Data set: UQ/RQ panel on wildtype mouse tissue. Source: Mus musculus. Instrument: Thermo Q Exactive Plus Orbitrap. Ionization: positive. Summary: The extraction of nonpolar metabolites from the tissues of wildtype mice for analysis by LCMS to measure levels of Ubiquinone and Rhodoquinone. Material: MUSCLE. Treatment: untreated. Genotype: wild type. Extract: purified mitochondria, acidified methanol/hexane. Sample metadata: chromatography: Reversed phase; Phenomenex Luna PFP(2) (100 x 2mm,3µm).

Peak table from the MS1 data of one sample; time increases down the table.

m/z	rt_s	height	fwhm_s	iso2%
689.625	302	1.4e4	3	-
910.729	303	7.1e4	15	-
729.600	303	7.0e4	3	-
758.658	303	6.8e4	4	-
831.604	303	6.6e4	4	-
904.767	303	6.5e4	9	-
787.655	303	5.8e4	5	-
936.766	303	5.7e4	4	-
930.778	303	4.8e4	8	-
763.603	303	4.6e4	3	-
653.635	303	4.5e4	17	-
731.492	303	4.4e4	21	-
740.651	303	4.3e4	6	-
828.650	303	4.0e4	4	-
962.795	303	3.1e4	4	-
783.650	303	2.0e4	5	-
690.640	303	1.9e4	23	-
748.688	303	1.9e4	7	-
661.492	303	1.9e4	9	-
738.679	303	1.8e4	7	-
874.757	303	1.7e4	10	-
834.601	303	1.5e4	3	-
915.713	303	4.8e4	15	-
732.673	303	4.6e4	6	-
902.699	303	3.5e4	10	-
855.709	303	2.9e4	5	-
994.768	303	2.2e4	10	-
720.651	303	2.1e4	4	-
845.719	303	1.9e4	6	-
673.534	303	1.4e4	6	-
996.792	303	1.4e4	4	-
670.615	304	7.1e4	4	-
968.749	304	6.1e4	7	-
884.712	304	5.9e4	12	-
947.698	304	3.9e4	6	-
688.519	304	3.1e4	10	-
970.762	304	3.1e4	6	-
706.678	304	3.1e4	15	-
635.469	304	3.0e4	7	-
967.762	304	2.9e4	7	-
633.622	304	2.8e4	7	-
855.177	304	2.7e4	5	-
994.751	304	2.7e4	6	-
971.749	304	2.6e4	7	-
832.727	304	2.6e4	4	-
884.198	304	2.6e4	6	-
834.227	304	2.2e4	6	-
733.687	304	2.2e4	6	-
966.777	304	2.2e4	6	-
746.568	304	2.2e4	4	-
673.521	304	2.1e4	11	-
627.579	304	1.7e4	8	-
818.612	304	1.6e4	7	-
677.486	304	1.6e4	3	-
605.411	304	1.5e4	14	-
767.534	304	1.5e4	6	-
883.691	305	7.2e4	18	-
667.523	305	5.0e4	6	-
802.619	305	2.2e4	11	-
812.526	305	1.7e4	8	-
846.752	305	1.6e4	7	-
796.668	305	6.2e4	7	-
975.747	305	2.7e4	4	-
806.751	305	2.1e4	4	-
792.728	305	1.6e4	8	-
665.658	305	1.6e4	4	-
969.752	306	4.6e4	7	-
798.684	306	4.2e4	9	-
792.580	306	3.4e4	7	-
706.516	306	1.8e4	4	-
617.470	306	1.6e4	9	-
675.630	306	1.5e4	6	-
973.701	307	3.6e4	4	-
872.733	307	2.9e4	8	-
722.667	307	2.4e4	9	-
657.593	307	2.3e4	4	-
901.704	307	2.1e4	4	-
790.716	307	1.7e4	4	-
764.552	307	1.4e4	7	-
921.724	307	6.0e4	17	-
897.738	307	5.4e4	26	-
743.628	307	5.2e4	6	-
913.734	307	4.5e4	3	-
715.597	307	2.7e4	3	-
705.507	307	2.2e4	6	-
788.601	307	1.5e4	5	-
733.547	307	1.5e4	11	-
795.685	307	1.4e4	6	-
929.737	308	6.1e4	9	-
708.628	308	4.6e4	6	-
870.711	308	4.1e4	12	-
713.578	308	3.8e4	6	-
843.701	308	2.8e4	4	-
644.601	308	2.7e4	6	-
913.219	308	2.5e4	7	-
810.548	308	2.0e4	4	-
777.594	308	2.0e4	9	-
714.571	308	2.0e4	6	-
635.564	308	2.0e4	4	-
782.704	308	1.7e4	4	-
720.671	308	1.5e4	5	-
961.711	308	1.4e4	5	-
916.719	308	6.5e4	10	-
947.712	308	4.5e4	14	-
950.807	308	4.3e4	4	-
668.628	308	4.1e4	37	-
948.734	308	3.8e4	10	-
606.621	308	3.4e4	3	-
981.779	308	3.3e4	6	-
903.729	308	2.8e4	9	-
796.523	308	2.5e4	3	-
729.546	308	2.1e4	4	-
768.664	308	1.8e4	9	-
724.664	308	1.6e4	9	-
669.539	309	7.1e4	4	-
688.643	309	5.7e4	4	-
744.587	309	5.5e4	4	-
955.757	309	4.6e4	9	-
943.755	309	4.4e4	4	-
829.660	309	4.1e4	10	-
688.536	309	2.9e4	5	-
728.569	309	2.7e4	4	-
816.653	309	2.2e4	5	-
767.524	309	1.7e4	9	-
959.737	309	1.5e4	10	-
841.692	310	5.9e4	8	-
949.942	310	4.5e4	2	-
855.666	310	4.3e4	3	71
641.588	310	3.7e4	11	-
829.649	310	3.6e4	7	-
976.809	310	3.1e4	3	-
835.730	310	2.4e4	3	-
766.683	310	2.0e4	6	-
711.647	310	1.7e4	10	-
752.701	310	1.7e4	6	-
836.581	310	1.7e4	10	-
645.602	310	1.5e4	16	-
723.667	310	1.4e4	8	-
850.713	310	5.5e4	4	-
827.717	310	4.8e4	9	-
907.672	310	3.7e4	6	-
879.759	310	3.7e4	8	-
773.674	310	2.5e4	7	-
736.676	310	2.0e4	9	-
978.837	310	2.0e4	7	-
695.553	310	1.9e4	7	-
643.613	310	1.9e4	2	-
746.686	310	1.8e4	11	-
629.505	310	1.6e4	9	-
942.238	310	1.5e4	6	-
823.743	310	1.5e4	9	-
853.737	311	5.7e4	12	-
687.560	311	4.4e4	7	-
889.756	311	4.0e4	5	-
899.753	311	3.1e4	10	-
764.701	311	2.9e4	9	-
755.680	311	2.5e4	10	-
703.530	311	2.2e4	6	-
683.634	311	2.2e4	5	-
710.640	311	1.6e4	7	-
677.491	311	1.6e4	4	-
781.707	311	1.6e4	6	-
802.695	311	1.6e4	4	-
914.780	311	6.3e4	11	-
880.771	311	4.9e4	13	-
840.693	311	3.6e4	4	-
799.690	311	3.3e4	10	-
837.752	311	2.2e4	2	-
993.786	311	2.1e4	2	-
691.650	311	1.6e4	8	-
690.530	311	1.4e4	5	-
825.671	312	4.4e4	4	-
835.740	312	3.6e4	6	-
940.794	312	3.4e4	6	-
676.669	312	2.6e4	7	-
810.705	312	2.5e4	4	-
746.700	312	2.0e4	6	-
601.579	312	2.0e4	7	-
967.806	312	1.9e4	2	-
659.609	312	1.7e4	5	-
762.705	312	1.7e4	2	-
959.755	312	1.7e4	6	-
721.502	312	1.6e4	14	-
729.639	312	1.6e4	3	-
971.255	312	1.6e4	7	-
913.759	313	6.1e4	8	-
889.785	313	4.2e4	4	-
957.766	313	2.3e4	8	-
778.737	313	1.9e4	6	-
808.725	313	3.7e4	11	-
750.725	313	2.7e4	15	-
620.601	313	2.5e4	5	-
809.710	313	2.3e4	7	-
783.701	313	2.2e4	8	-
660.610	313	1.5e4	10	-
704.646	313	1.4e4	12	-
916.741	314	7.2e4	4	-
662.648	314	6.4e4	9	-
864.730	314	5.5e4	4	-
932.799	314	4.9e4	6	-
